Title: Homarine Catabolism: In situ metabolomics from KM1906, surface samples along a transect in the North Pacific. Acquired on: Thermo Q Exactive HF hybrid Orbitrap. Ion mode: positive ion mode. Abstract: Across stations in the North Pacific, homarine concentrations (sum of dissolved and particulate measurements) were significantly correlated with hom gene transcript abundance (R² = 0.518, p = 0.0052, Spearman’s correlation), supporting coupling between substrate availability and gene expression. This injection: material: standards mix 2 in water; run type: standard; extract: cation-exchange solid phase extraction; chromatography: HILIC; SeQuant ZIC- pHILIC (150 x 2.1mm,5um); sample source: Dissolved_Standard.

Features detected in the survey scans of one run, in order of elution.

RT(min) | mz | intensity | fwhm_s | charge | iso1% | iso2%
8.27 | 126.066 | 1.2e5 | 4 | - | - | -
8.27 | 355.136 | 1.0e5 | 6 | - | - | -
8.27 | 166.123 | 1.0e5 | 6 | - | - | -
8.27 | 170.027 | 5.1e4 | 27 | - | - | -
8.27 | 122.060 | 3.9e4 | 15 | - | - | -
8.27 | 104.107 | 3.5e4 | 42 | - | - | -
8.27 | 150.027 | 3.4e4 | 41 | - | - | -
8.27 | 142.004 | 3.3e4 | 22 | - | - | -
8.27 | 135.102 | 2.8e4 | 6 | - | - | -
8.27 | 223.095 | 2.3e4 | 8 | - | - | -
8.28 | 116.107 | 1.2e5 | 120 | - | - | -
8.28 | 128.144 | 4.4e4 | 15 | - | - | -
8.28 | 516.056 | 2.8e4 | 10 | - | - | -
8.28 | 273.127 | 2.6e4 | 11 | - | - | -
8.28 | 216.067 | 2.4e4 | 12 | - | - | -
8.30 | 295.186 | 3.9e4 | 12 | - | - | -
8.30 | 153.077 | 3.7e4 | 25 | - | - | -
8.30 | 110.060 | 3.0e4 | 29 | - | - | -
8.30 | 180.044 | 2.9e4 | 33 | - | - | -
8.30 | 286.109 | 2.9e4 | 22 | - | - | -
8.30 | 310.039 | 2.8e4 | 21 | - | - | -
8.30 | 538.038 | 2.7e4 | 12 | - | - | -
8.30 | 171.138 | 2.4e4 | 9 | - | - | -
8.30 | 162.984 | 2.3e4 | 4 | - | - | -
8.31 | 325.161 | 4.2e4 | 15 | - | - | -
8.31 | 439.106 | 2.8e4 | 5 | - | - | -
8.31 | 227.237 | 2.5e4 | 9 | - | - | -
8.33 | 156.014 | 3.1e4 | 16 | - | - | -
8.33 | 248.164 | 2.7e4 | 54 | - | - | -
8.34 | 105.045 | 4.3e4 | 10 | - | - | -
8.34 | 145.069 | 2.6e4 | 4 | - | - | -
8.34 | 109.029 | 2.5e4 | 22 | - | - | -
8.34 | 102.067 | 2.3e4 | 9 | - | - | -
8.36 | 455.167 | 7.5e4 | 22 | - | - | -
8.36 | 268.080 | 5.1e4 | 22 | - | - | -
8.36 | 157.097 | 4.8e4 | 15 | - | - | -
8.36 | 160.023 | 2.6e4 | 25 | - | - | -
8.38 | 126.055 | 9.7e4 | 11 | - | - | -
8.38 | 93.022 | 5.3e4 | 27 | - | - | -
8.38 | 475.110 | 5.0e4 | 51 | - | - | -
